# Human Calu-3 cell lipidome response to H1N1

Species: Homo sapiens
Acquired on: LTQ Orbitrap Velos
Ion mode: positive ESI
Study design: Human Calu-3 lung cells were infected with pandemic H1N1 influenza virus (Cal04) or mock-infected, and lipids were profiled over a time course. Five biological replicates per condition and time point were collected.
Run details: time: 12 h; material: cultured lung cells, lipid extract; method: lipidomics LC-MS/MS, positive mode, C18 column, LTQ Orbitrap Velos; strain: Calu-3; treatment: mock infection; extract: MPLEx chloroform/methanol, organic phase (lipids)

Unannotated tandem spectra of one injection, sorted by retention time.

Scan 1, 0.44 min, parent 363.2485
 ProductMz Relative %
---------------------
  247.0219        100
   99.0561         29
  344.9473         23
  148.9220         19
  265.1080         18
  321.7706          7
  345.9735          6
  233.0217          6
  245.8269          4
  319.0649          4
  322.8005          3
  300.8883          3
  328.0992          3
  301.8988          2

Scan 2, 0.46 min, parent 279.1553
 ProductMz Relative %
---------------------
  149.0214        100
  255.9117         28
  121.1000         23
  229.9194         21
  179.0333         21
  181.0298         20
  123.0777         16
  243.2080         15
  162.1409         13
  265.8956         13
  175.9611         12
   98.9746         12
  101.9152         11

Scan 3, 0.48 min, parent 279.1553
 ProductMz Relative %
---------------------
  204.9853        100
  148.9068         17
  261.1325         17
  166.9574         14
  243.0417          5
  145.0132          3
  269.8418          3
  233.1257          3
  234.9925          3
  219.0362          3
   81.0076          3
  205.8805          2
  165.0843          2
   95.0509          2
  262.2195          2

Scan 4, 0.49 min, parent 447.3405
 ProductMz Relative %
---------------------
  407.7829        100
  358.8936         43
  417.7786         22
  318.8521         21
  356.8956         18
  179.0322         17
  149.0206          8
  316.8531          7
  181.0302          6
  389.7736          6
  138.9907          5
  367.7378          5
  406.7841          4
  120.9812          3
  208.9337          3
  345.8575          3
  328.8385          2
  298.8422          2

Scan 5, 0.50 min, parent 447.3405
 ProductMz Relative %
---------------------
  289.0980        100
  141.0273         64
  431.0380         62
  429.0078         44
  307.1731         32
  429.9897         29
  166.9763         14
  265.0463         12
  406.7049         12
  419.9310         12
   99.1074         10
  287.0983          8
  360.9917          7
  293.1749          7
  179.1808          7
  204.9801          6
  180.8782          6
  357.8307          5

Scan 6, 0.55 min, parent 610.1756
 ProductMz Relative %
---------------------
  355.0650        100
  285.0054         96
  221.0810         53
  149.0426         46
  299.0570         41
  281.0468         36
  400.9795         26
  239.0908         21
  418.9885         15
  266.9952         14
  344.9713         10
  227.9219         10
  229.9196         10
  167.0524          9
  415.0305          7
  225.0393          7
  318.8516          7
  138.9914          5

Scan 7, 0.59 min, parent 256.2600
 ProductMz Relative %
---------------------
  238.1262        100
  239.1740         32
  215.8066         15
  195.1668         13
  210.1700         12
  196.0629          8
  211.9826          8
  221.1532          7
  182.0120          7
  220.2110          6
  214.9852          6
  228.8822          6
  199.9905          6
  209.0449          5
  179.1203          4
  185.1431          4
  236.7863          4
  110.0560          4

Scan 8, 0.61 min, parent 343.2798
 ProductMz Relative %
---------------------
  320.8497        100
  330.8452         24
  316.8530         15
  229.9201         12
  319.8548         11
  231.9185          6
  138.9908          5
  318.8509          4
  302.8400          4
  326.8513          3
  329.8555          2
  280.8071          2

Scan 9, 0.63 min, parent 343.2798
 ProductMz Relative %
---------------------
  231.0674        100
  325.0591         42
  118.9757         41
  243.1537         37
  302.8730         28
  298.7432         21
  301.7664         21
  325.9785         21
  100.9971         17
  269.1284         12
  255.0971         11
  315.0884          8
  297.1435          8
  284.8986          7
  240.2650          7
  320.8345          6
  282.9468          6
  113.1282          6

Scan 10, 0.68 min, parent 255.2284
 ProductMz Relative %
---------------------
  255.2280        100
  231.9181         73
  227.9218         42
  241.9129         16
   95.0843         15
  109.0996         14
  123.1151         12
  237.1815         12
  237.9181         11
  135.1148         10
  219.2068         10
  149.1304          8
  121.0999          8
  137.1307          7
  213.9074          6
  163.1449          6
  237.2182          6
  231.8813          6

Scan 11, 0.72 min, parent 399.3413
 ProductMz Relative %
---------------------
  255.1335        100
  299.1400         64
  273.1640         30
  382.0201         14
  381.1759         13
  129.0493         11
  199.0806         10
  358.8326          8
  357.8012          6
  287.2837          4
  355.9766          4
  338.8603          4
  339.7923          4
  355.0408          3
  241.2162          3
  300.1731          3
  363.2656          3
  127.1404          2

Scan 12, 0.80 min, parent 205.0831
 ProductMz Relative %
---------------------
  161.0562        100
  146.0329         51
  163.0353         27
  164.0422         18
  138.9904         16
  189.0616         14
  163.9650         13
  163.0016         12
  145.0254         11
  135.1153          9
  177.1245          9
  178.0217          9
  174.0379          8
  143.0112          7
  203.0282          7
  187.1458          7
  175.0196          7
  147.0626          6

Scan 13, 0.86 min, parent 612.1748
 ProductMz Relative %
---------------------
  357.0483        100
  355.1063         45
  356.0842         37
  595.3738         14
  579.2311          9
  594.5754          8
  568.3362          7
  281.0389          6
  373.2819          6
  549.2066          5
  221.1654          4
  588.9130          4
  593.6002          4
  552.0803          4
  490.0375          4
  371.3236          4
  267.2086          3
  570.9242          3

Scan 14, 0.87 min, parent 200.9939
 ProductMz Relative %
---------------------
  159.9677        100
  177.9780         26
  157.0246         14
  118.9658         12
  142.0013          8
  100.9553          7
  114.0533          7
  108.0428          6
  159.0045          6
  115.9783          6
  136.9518          5
  160.0104          5
  133.9892          4
  155.8801          4
  173.8902          4
  185.0293          2
  128.9608          2
  111.0429          2

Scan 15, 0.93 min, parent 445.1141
 ProductMz Relative %
---------------------
  405.7846        100
  356.8954         63
  179.0329         26
  316.8536         20
  415.7798         18
  359.0221         17
  341.0119         10
  138.9907          9
  387.7728          8
   92.8818          5
  188.1834          4
  396.3628          4
  149.0418          4
  246.3075          4
  206.9628          4
  334.8416          4
  433.1801          4

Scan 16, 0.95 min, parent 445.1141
 ProductMz Relative %
---------------------
  429.0874        100
  340.9712         13
  427.0596         11
  436.8402          6
  381.8458          6
  403.8799          4
  384.9565          3
  383.2176          3
  400.2725          2
  179.0034          2
  410.1680          2
  362.9892          2
  309.2023          2
  337.3162          2
  405.0422          2

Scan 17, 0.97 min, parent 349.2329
 ProductMz Relative %
---------------------
  247.1582        100
  233.0822         97
  331.2211         36
  332.1212         34
  149.0271         25
  307.8625         19
   99.1382         19
  275.0513         12
  276.9457          9
  341.8670          8
  264.0110          8
  265.0926          8
  308.8394          7
  305.9869          7
  285.1300          7
  207.1894          7
  319.2608          7
  300.2309          7

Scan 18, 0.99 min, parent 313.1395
 ProductMz Relative %
---------------------
  280.8077        100
  111.0429         57
  290.8043         42
  255.8862         40
  101.0583         31
  129.0529         31
  271.1643         31
  276.8111         26
   91.0532         23
  229.9179         18
  105.0322         17
   95.0850         16
  278.7068         15
  272.1498         15
  134.1080         15
  113.0169         15
  122.9928         15
  202.9140         14

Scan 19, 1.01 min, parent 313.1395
 ProductMz Relative %
---------------------
  205.0161        100
  295.2289         67
  267.2961         53
  238.9302         32
  183.1577         28
  269.0040         20
   91.0817         19
  296.0165         17
   85.1049         11
  285.8871         10
  253.2175         10
  285.2779          9
  211.0496          9
  201.0973          9
  255.2187          8
  187.1430          7
  235.2198          7
  226.9351          7

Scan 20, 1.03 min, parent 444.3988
 ProductMz Relative %
---------------------
  426.9977        100
  399.7677         58
  425.9202         48
  380.9572         28
  382.0618         21
  359.0161         17
  427.9657         16
  382.9806         15
  285.3259         13
  383.8856         12
  370.9075         11
  269.2185         10
  408.6825         10
  400.7971         10
  360.3139          9
  387.4371          8
  287.1881          8
  398.2526          8

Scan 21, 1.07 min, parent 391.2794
 ProductMz Relative %
---------------------
  279.0971        100
  148.9685         78
  261.0209         28
  113.0507         27
  166.9740         19
   71.1024          6
  374.0440          2

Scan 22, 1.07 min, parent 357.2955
 ProductMz Relative %
---------------------
  316.8535        100
  267.9636         38
  326.8487         25
  115.0373         15
  227.9221          6
  298.8423          6
  317.8545          4
  133.0476          3

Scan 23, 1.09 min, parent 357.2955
 ProductMz Relative %
---------------------
  245.1768        100
  114.9982         36
  132.9499         18
  227.1210         17
  339.0412         10
  340.0039          9
  113.0837          9
  315.7886          8
  316.8092          5
  314.8840          3
  297.0506          3
  341.0882          3
   87.0848          2

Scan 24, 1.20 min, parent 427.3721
 ProductMz Relative %
---------------------
  111.0425        100
  129.0528         67
  101.0583         54
  136.0599         13
  147.0637          5
  269.2074          5
  286.2200          3
  203.1232          3
  102.0493          2
  350.0017          2
  127.1488          2

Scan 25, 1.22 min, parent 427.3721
 ProductMz Relative %
---------------------
  269.1143        100
  287.1172         29
  128.9973         15
  410.1144          5
  110.9439          4
  408.9097          2
  141.0982          2

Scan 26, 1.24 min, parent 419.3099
 ProductMz Relative %
---------------------
  275.1823        100
  127.0932         57
  293.1437         45
  401.6798         23
  400.8022         18
  148.9973         13
  359.8604         11
  378.8040         11
  358.9384          8
  261.1260          7
  377.8723          7
  167.0471          5
  391.6766          5
  356.8531          4
  221.1437          4
  376.9646          4
  375.9738          4
  383.2738          4

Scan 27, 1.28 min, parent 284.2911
 ProductMz Relative %
---------------------
  266.1506        100
  267.1983         81
  239.2110         63
  249.2393         47
  248.2203         24
  110.0904         19
  243.8553         18
  223.0345         17
  254.1595         15
  275.8178         15
  256.1928         15
  238.0902         15
  243.1632         14
  274.8528         13
  249.9705         13
  187.0170         12
  242.2052         11
  226.9501         10

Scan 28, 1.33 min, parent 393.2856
 ProductMz Relative %
---------------------
  375.0582        100
  148.9690         59
  281.1266         51
  149.9371         48
  375.8661         35
  365.8492         34
  351.8541         32
  263.2076         31
  280.1241         28
  150.9225         27
  113.0438         23
  332.9316         23
  348.9477         23
  330.9138         21
  376.7681         20
  262.0850         19
  349.9226         17
  357.3271         16

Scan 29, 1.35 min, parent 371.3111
 ProductMz Relative %
---------------------
  111.0425        100
  129.0528         93
  101.0584         45
  195.0328         22
  147.0634         19
  348.8983         16
  285.0053         11
  316.8521          9
  138.9909          8
  355.0607          8
  116.9652          7
  371.3082          6
  368.9507          5
  193.8863          5
   95.0368          5
  303.8540          5
  340.7247          5
  193.8340          4

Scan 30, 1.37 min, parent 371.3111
 ProductMz Relative %
---------------------
  259.1230        100
  241.1814         34
  128.9892         21
  146.9611         21
  354.9599         15
  353.1531          5
  111.0106          5
  312.9266          3
  310.9412          3
  328.8694          2
  329.8018          2

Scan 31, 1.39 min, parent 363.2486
 ProductMz Relative %
---------------------
  247.0480        100
   99.1299         46
  344.9352         39
  265.1562         26
  148.9923         24
  300.1309          5
  345.8922          4
  304.8426          3
  303.9444          3
  322.8922          3
  327.0857          2
  289.2876          2
  336.8345          2
  347.4084          2
  321.2015          2

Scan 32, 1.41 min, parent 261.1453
 ProductMz Relative %
---------------------
  243.1731        100
  216.9633         57
  244.1327         34
  233.1119         34
  217.9141         32
  215.1585         29
  219.8247         28
  219.0317         27
  198.9606         24
  177.1434         22
  108.0695         13
  201.0768         10
  187.1051          7
  252.9987          7
  205.2374          7
  185.1542          7
  237.8032          5
  235.8894          5

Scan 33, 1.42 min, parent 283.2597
 ProductMz Relative %
---------------------
  283.2591        100
  278.8090         49
  259.9673         20
   95.0843         20
  227.9224         20
  123.1146         15
  109.0999         14
  248.2428         13
  265.2102         13
  247.2393         12
  133.0850         11
  265.2457          9
  172.9733          7
  151.1462          7
  242.9475          6
  184.0349          6
  140.9262          5
  190.0011          5

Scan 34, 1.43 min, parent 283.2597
 ProductMz Relative %
---------------------
  265.1722        100
  247.2744         28
  242.0824         14
  181.1446          9
  213.1226          7
  266.1141          6
  255.2821          6
  219.2162          6
  185.2029          5
  227.1218          5
  153.1587          4
  177.1270          4
  169.2199          4
  133.0349          4
  165.1790          4
  223.0550          3
   89.0759          3
  129.1563          3

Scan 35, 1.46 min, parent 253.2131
 ProductMz Relative %
---------------------
  229.9202        100
  239.9154         26
  253.2125         11
  211.9097          6
  235.1662          3
  230.9249          2
  138.9912          2

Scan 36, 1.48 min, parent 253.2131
 ProductMz Relative %
---------------------
  235.2417        100
  217.2516         25
  207.2040         14
  193.1476         10
  177.1125         10
  236.0466          9
  195.0877          8
  211.1950          7
  209.1148          7
  211.9200          6
  197.1776          6
  147.0961          6
  237.0878          5
  175.1441          4
  111.1240          4
  141.1282          4
  125.1342          3
  181.1377          3

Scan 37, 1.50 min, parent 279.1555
 ProductMz Relative %
---------------------
  149.0210        100
  229.9199         23
  261.2189         21
  109.0994         17
  252.8359         12
  240.1665         12
  208.8694         11
  201.0447         10

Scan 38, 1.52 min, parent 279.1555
 ProductMz Relative %
---------------------
  204.9943        100
  261.2368         25
  149.0258         20
  167.0887         15
  237.7480         13
  235.0744          7
  238.9306          5
  223.2476          4
  219.0526          4
  134.9719          3
  181.2039          3
  251.0496          2
  123.0967          2
  243.2508          2
  190.9316          2
  262.0560          2

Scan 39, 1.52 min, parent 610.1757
 ProductMz Relative %
---------------------
  355.0648        100
  221.0809         29
  285.0055         27
  299.0573         18
  149.0426         17
  281.0466         15
  400.9788         12
  239.0909         11
  415.0305         10
  418.9891          7
  266.9949          4
  344.9712          4
  167.0528          3
  225.0386          3
  229.9209          2
  489.0491          2

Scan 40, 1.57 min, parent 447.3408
 ProductMz Relative %
---------------------
  407.7833        100
  358.8937         44
  417.7787         14
  179.0325         14
  318.8518         13
  356.8944         13
  149.0216         10
  138.9908          6
  316.8532          5
  389.7726          4
  181.0314          4
  406.7889          3
  120.9798          3
  329.0333          3
  189.8247          3
  371.2921          3
  124.0298          3
  218.1750          3

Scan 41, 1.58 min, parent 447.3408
 ProductMz Relative %
---------------------
  289.0811        100
  431.0651         61
  141.1136         51
  307.1570         51
  430.1846         34
  429.2422         28
  388.0066         13
  420.7355         13
  387.0524         12
  406.7946         11
  167.0183         10
  384.9975          8
  403.9034          8
  402.9767          7
  148.9840          7
  260.0240          7
  139.0944          6
  361.9678          5

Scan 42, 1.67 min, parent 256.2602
 ProductMz Relative %
---------------------
  238.1707        100
  215.9003         35
  239.2157         34
  214.8847         30
  220.2780         14
  221.1070         13
  185.1015         10
  149.0972          9
  196.9547          9
  224.1930          8
  226.1763          7
  141.1437          7
  212.9359          7
  174.1373          5
  213.9870          5
  192.1800          4
  229.2121          4
  164.1064          4

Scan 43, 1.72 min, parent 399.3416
 ProductMz Relative %
---------------------
  111.0424        100
  129.0527         88
  199.0696         71
  101.0583         54
  367.7388         39
  299.1563         20
  143.0081         18
  377.7336         15
  147.0620          8
  107.1384          7
  270.1878          7
  320.7612          6
  203.1650          6
  121.1169          6
  214.2166          6

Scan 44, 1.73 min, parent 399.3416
 ProductMz Relative %
---------------------
  255.1173        100
  299.1038         80
  273.0970         28
  381.1340         17
  129.0271         14
  199.0755          7
  381.9500          5
  342.9471          4
  358.9123          4
  340.0290          3
  355.0752          3
  338.9044          3
  357.8978          3
  372.8629          2
  356.8540          2
  335.7861          2
  325.2742          2
  111.0535          2

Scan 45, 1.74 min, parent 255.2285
 ProductMz Relative %
---------------------
  231.9179        100
  227.9219         56
  255.2284         52
  109.0995         30
   95.0842         26
  241.9141         22
  121.0993         17
  140.9886         17
  237.9180         15
  123.1147         15
  149.1307         12
   97.0998         12
  135.1149         11
  237.2151         11
  237.1819          9
  219.2069          9
  102.0902          9
  137.1312          9

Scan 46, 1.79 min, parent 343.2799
 ProductMz Relative %
---------------------
  320.8497        100
  330.8451         19
  316.8533         14
  319.8531         12
  229.9203          9
  318.8509          5
  280.8087          5
  243.0969          5
  138.9902          4
  302.8396          4
  231.9193          3
  240.2292          3
  315.8278          2
  329.8495          2
   98.9287          2
  331.9054          2
  233.1261          2
  131.9164          2

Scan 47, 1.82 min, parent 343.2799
 ProductMz Relative %
---------------------
  231.1007        100
  243.2056         59
  119.0522         36
  325.1947         32
  326.1279         26
  301.9067         19
  299.0130         14
  225.1313          9
  279.9068          9
  302.9894          8
  287.2009          8
  307.2284          8
  259.2720          7
  124.0685          6
  163.1505          6
  282.9418          6
  317.1574          5
  244.2647          4

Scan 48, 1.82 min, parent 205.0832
 ProductMz Relative %
---------------------
  161.0558        100
  205.0826         65
  146.0325         57
  138.9906         40
  163.0346         32
  163.9643         29
  163.0018         23
  164.0429         19
  187.1072         18
  162.9280         14
  114.9798         13
  104.0497         11
  117.8780         10
  101.1311          9

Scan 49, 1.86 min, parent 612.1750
 ProductMz Relative %
---------------------
  357.0626        100
  355.0649         53
  356.0653         35
  221.0808         29
  149.0423         24
  285.0043         22
  287.0007         14
  417.0261         12
  239.0917         11
  299.0555         11
  301.0546         11
  402.9795          9
  286.0075          9
  223.0758          8
  283.0442          8
  229.9220          8
  281.0488          8
  151.0394          8

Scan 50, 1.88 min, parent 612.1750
 ProductMz Relative %
---------------------
  357.0855        100
  355.0207         49
  356.0597         33
  594.3073          9
  221.9784          9
  579.0411          8
  281.1174          6
  371.1157          5
  282.0351          5
  526.7931          5
  358.0483          5
  595.4965          5
  551.8324          4
  221.0682          4
  552.8174          4
  450.7598          4
  373.1697          3
  541.7825          3

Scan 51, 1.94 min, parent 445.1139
 ProductMz Relative %
---------------------
  405.7852        100
  356.8945         49
  179.0325         22
  359.0229         21
  415.7809         21
  341.0134         15
  316.8549         14
  149.0432          8
  138.9912          6
  327.1875          5
  282.7432          5
  237.0476          5
  294.7924          5
  300.8671          5
  336.0627          4
  130.9211          4
  182.2044          4
  254.9880          4

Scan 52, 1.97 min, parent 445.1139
 ProductMz Relative %
---------------------
  429.0879        100
  426.9125         20
  341.0747         13
  428.1093         12
  387.2319          4
  400.6869          4
  385.0101          3
  401.8413          3
  422.0016          3
  382.1128          3
  409.1656          3
  365.0752          2
  305.2589          2
  403.8100          2

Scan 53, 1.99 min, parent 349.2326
 ProductMz Relative %
---------------------
  247.0572        100
  149.0194         89
  233.1211         65
  331.2081         48
  251.1127         37
  332.0701         27
  313.2057         17
   99.0709         16
  308.7681         14
  245.9629         14
  304.9727         10
  229.1488          8
  314.0659          8
  307.9753          8
  290.0557          8
  286.7220          6
  291.2636          5
  265.2631          5

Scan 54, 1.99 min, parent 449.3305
 ProductMz Relative %
---------------------
  409.7807        100
  358.8928         31
  360.8924         25
  109.0749         15
  419.7754         15
  179.0318         12
  181.0300         11
  318.8504         11
  320.8515          8
  408.7803          7
  269.9625          5
  288.8366          5
  184.8890          5
  205.0388          4
  393.0179          4
  255.9272          4
  172.8878          4

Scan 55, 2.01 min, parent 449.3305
 ProductMz Relative %
---------------------
  432.0711        100
  430.9597         82
  433.1655         75
  388.8847         48
  408.8507         36
  447.3774         35
  386.9753         33
  407.8282         31
  413.0388         28
  386.1463         28
  293.0135         26
  243.1890         22
  419.8621         22
  422.8791         20
  364.8610         16
  360.1762         16
  404.8818         16
  345.1263         16

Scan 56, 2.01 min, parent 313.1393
 ProductMz Relative %
---------------------
  280.8084        100
  111.0425         85
  271.1618         60
  290.8041         57
  255.8868         49
  129.0528         43
  183.1000         39
  101.0588         36
  109.0998         25
  120.0404         18
  133.0708         17

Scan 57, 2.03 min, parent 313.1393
 ProductMz Relative %
---------------------
  295.0487        100
  205.0857         49
  267.2625         45
  239.1956         31
  201.1725         29
  183.0578         25
  129.0539         23
  215.1451         19
  272.0926         15
  269.0912         15
  255.2037         14
  252.9717         11
   91.1226         10
  213.1485         10
  268.2768         10
  296.0375          9
  249.3055          9
  243.1037          9

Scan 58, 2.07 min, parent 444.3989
 ProductMz Relative %
---------------------
  403.8542        100
  399.3380         96
  426.8613         83
  385.8251         56
  403.1631         49
  407.9837         39
  358.8795         32
  425.8483         32
  384.9744         28
  380.8525         24
  383.9969         24
  312.1837         23
  222.0957         22
  400.1911         22
  427.7656         22
  275.1724         19
  289.0779         17
  414.1014         15

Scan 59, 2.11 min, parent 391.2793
 ProductMz Relative %
---------------------
  279.0869        100
  148.9229         85
  113.0434         27
  166.9805         19
  261.0754         19

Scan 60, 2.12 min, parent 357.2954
 ProductMz Relative %
---------------------
  316.8534        100
  267.9639         34
  326.8484         23
  115.0373         18
  227.9219         13
  298.8420          5
  317.8594          3
  276.8103          3
  287.0035          3
  237.9187          2
  323.0146          2

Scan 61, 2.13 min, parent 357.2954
 ProductMz Relative %
---------------------
  245.1413        100
  114.9974         39
  133.0268         19
  227.1319         18
  339.9153         13
  338.9839         12
  113.1521          8
  315.8396          6
  316.9391          5
  296.8851          5
  313.8224          3
  314.8889          3
   71.0752          2
  277.0487          2
  348.9151          2

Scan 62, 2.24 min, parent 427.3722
 ProductMz Relative %
---------------------
  111.0425        100
  129.0527         70
  101.0583         46
  136.0596         14
  147.0634          9
  269.2066          5
  348.0685          3
  364.2864          3
  372.3492          3
  389.7416          3
  351.7499          3
   96.8891          2
  163.1116          2
  270.9840          2
  222.1631          2
  298.0563          2
  110.1413          2
  139.0394          2

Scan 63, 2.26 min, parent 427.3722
 ProductMz Relative %
---------------------
  269.1032        100
  287.1394         30
  128.9795         10
  409.4036          4
  141.1493          2
  111.0392          2

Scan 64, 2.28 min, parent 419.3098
 ProductMz Relative %
---------------------
  275.0057        100
  293.1046         52
  127.0625         44
  400.9922         24
  149.0053         16
   85.0987         14
  378.8664         12
  358.8488         10
  297.1631          7
  377.6914          7
  401.9157          6
  355.9748          6
  403.0086          4
  360.0370          4
  374.7906          3
  335.0575          3
  382.8379          3
  384.0002          3

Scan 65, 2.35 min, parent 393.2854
 ProductMz Relative %
---------------------
  375.0951        100
  281.1811         84
  148.9602         67
  280.1903         50
  365.9619         49
  149.9709         45
  262.1491         40
  349.9268         33
  279.1809         32
  376.1231         29
  263.1071         27
  352.8722         26
  357.0078         26
  150.9782         26
  377.1305         24
  112.8936         20
  332.8905         19
  298.1899         17

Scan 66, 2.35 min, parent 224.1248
 ProductMz Relative %
---------------------
  224.1246        100
  165.0521         10
  121.0632          3
  214.9273          2
   93.0687          1
  105.0314          1
  200.8759          1
  191.8771          1
  154.8827          1

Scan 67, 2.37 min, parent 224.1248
 ProductMz Relative %
---------------------
  206.1442        100
  178.1164         61
  207.1296         44
  179.1569         17
  164.1688         17
  201.9047         13
  208.0109         11
  149.0741         11
  122.0896          9
  111.9690          7
  111.0877          7
  182.9731          6
  150.1255          4

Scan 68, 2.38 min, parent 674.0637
 ProductMz Relative %
---------------------
  277.0081        100
  323.0148         98
  369.0002         27
  222.9326         22
  279.0237         18
  249.0134         13
  219.9746         12
  162.9904         12
  295.0182         12
  322.9811         12
  305.9691         11
  324.0030         10
  251.0292          9
  192.9639          9
  235.9819          7
  266.9870          6
  370.0079          5
  245.0559          5

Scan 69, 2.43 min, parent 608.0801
 ProductMz Relative %
---------------------
  204.0104        100
  404.9814         78
  138.0040         19
  186.0450         18
  168.0771         12
  591.3345          9
  590.3018          6
  485.1185          5
  510.0907          3
  144.0232          2

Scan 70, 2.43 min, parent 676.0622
 ProductMz Relative %
---------------------
  279.0058        100
  325.0130         96
  370.9980         28
  277.0078         27
  323.0145         24
  224.9305         23
  281.0215         17
  164.9884         14
  251.0118         13
  297.0165         13
  324.9804         13
  221.9727         12
  326.0007         12
  307.9662         11
  253.0267          8
  237.9797          7
  194.9621          7
  142.0300          6

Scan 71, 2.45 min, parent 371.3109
 ProductMz Relative %
---------------------
  129.0528        100
  111.0425         98
  195.0331         63
  101.0583         48
  316.8542         18
  147.0627         16
  116.9664         13
  361.9551         12
  365.7415         10
  296.0622          9
  285.0063          9
  325.0104          9
  348.9002          9
  268.9832          8
  271.9597          7
  138.9915          7
  224.9287          7
  355.0641          6

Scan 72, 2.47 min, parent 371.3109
 ProductMz Relative %
---------------------
  259.0879        100
  129.0610         25
  241.1030         23
  147.0462         21
  355.1177         17
  353.1616          6
  354.1523          4
  328.9214          3
  111.1291          3
  362.7938          2

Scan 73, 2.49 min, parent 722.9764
 ProductMz Relative %
---------------------
  704.9167        100
  569.8408         55
  231.9842         48
  706.0822          9
  624.8906          4
  674.6218          4

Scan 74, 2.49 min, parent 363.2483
 ProductMz Relative %
---------------------
  322.8479        100
  149.0211         49
  271.9594         25
  136.0599         22
  332.8415         15
  231.9184         13
  137.0645          7
  340.8481          7
  304.8326          7
  283.9571          7
  243.0401          6
  128.0227          5
  303.8390          5
   94.0914          4
  331.4107          4
  206.2120          4
  245.2760          4
  137.0563          4
